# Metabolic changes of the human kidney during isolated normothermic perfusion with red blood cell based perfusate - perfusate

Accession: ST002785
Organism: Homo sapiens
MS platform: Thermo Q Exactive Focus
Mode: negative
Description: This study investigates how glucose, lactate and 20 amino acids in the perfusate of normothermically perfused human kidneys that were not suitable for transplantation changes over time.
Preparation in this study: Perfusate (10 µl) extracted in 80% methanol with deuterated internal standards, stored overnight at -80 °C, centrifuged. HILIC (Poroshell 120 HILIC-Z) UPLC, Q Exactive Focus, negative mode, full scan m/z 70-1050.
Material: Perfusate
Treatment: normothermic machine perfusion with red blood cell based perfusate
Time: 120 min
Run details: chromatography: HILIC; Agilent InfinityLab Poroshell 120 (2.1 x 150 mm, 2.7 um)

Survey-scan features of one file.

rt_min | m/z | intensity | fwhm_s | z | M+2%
8.60 | 240.871 | 3.1e4 | 46 | - | -
8.61 | 417.173 | 4.3e4 | 19 | - | -
8.62 | 125.900 | 3.3e4 | 3 | - | -
8.64 | 181.063 | 4.9e4 | 3 | - | -
8.64 | 187.072 | 2.3e5 | 24 | - | -
8.64 | 326.087 | 9.6e4 | 21 | 1 | -
8.64 | 250.068 | 6.3e4 | 22 | - | -
8.64 | 196.903 | 5.0e4 | 35 | - | -
8.65 | 226.075 | 8.4e4 | 17 | - | -
8.65 | 223.028 | 4.2e4 | 12 | - | -
8.66 | 130.126 | 3.1e4 | 15 | - | -
8.66 | 186.060 | 6.4e4 | 21 | - | -
8.67 | 140.986 | 8.1e4 | 3 | - | -
8.67 | 119.070 | 3.5e4 | 8 | - | -
8.68 | 222.947 | 3.6e4 | 24 | - | -
8.69 | 123.902 | 9.1e4 | 76 | - | -
8.70 | 135.895 | 2.5e5 | 2 | - | -
8.70 | 190.052 | 1.9e5 | 2 | - | -
8.70 | 187.042 | 1.7e5 | 2 | - | -
8.70 | 130.957 | 1.1e5 | 2 | - | -
8.70 | 279.089 | 8.3e4 | 2 | - | -
8.70 | 137.892 | 6.7e4 | 2 | - | -
8.70 | 282.099 | 5.6e4 | 3 | - | -
8.70 | 208.934 | 3.7e4 | 3 | - | -
8.70 | 125.900 | 3.2e4 | 7 | - | -
8.72 | 119.000 | 3.3e4 | 10 | - | -
8.73 | 140.986 | 7.5e4 | 3 | - | -
8.73 | 180.956 | 3.4e4 | 69 | - | -
8.76 | 119.069 | 3.4e4 | 10 | - | -
8.78 | 125.900 | 3.5e4 | 9 | - | -
8.79 | 140.986 | 8.2e4 | 3 | - | -
8.80 | 134.973 | 3.0e4 | 59 | - | -
8.82 | 287.081 | 7.9e4 | 27 | - | -
8.84 | 186.017 | 3.9e4 | 25 | - | -
8.87 | 225.064 | 3.4e4 | 16 | - | -
8.89 | 284.023 | 1.3e5 | 16 | - | -
8.89 | 299.070 | 4.9e4 | 12 | - | -
8.89 | 285.085 | 4.8e4 | 13 | - | -
8.89 | 490.168 | 4.6e4 | 12 | - | -
8.89 | 138.860 | 3.5e4 | 131 | - | -
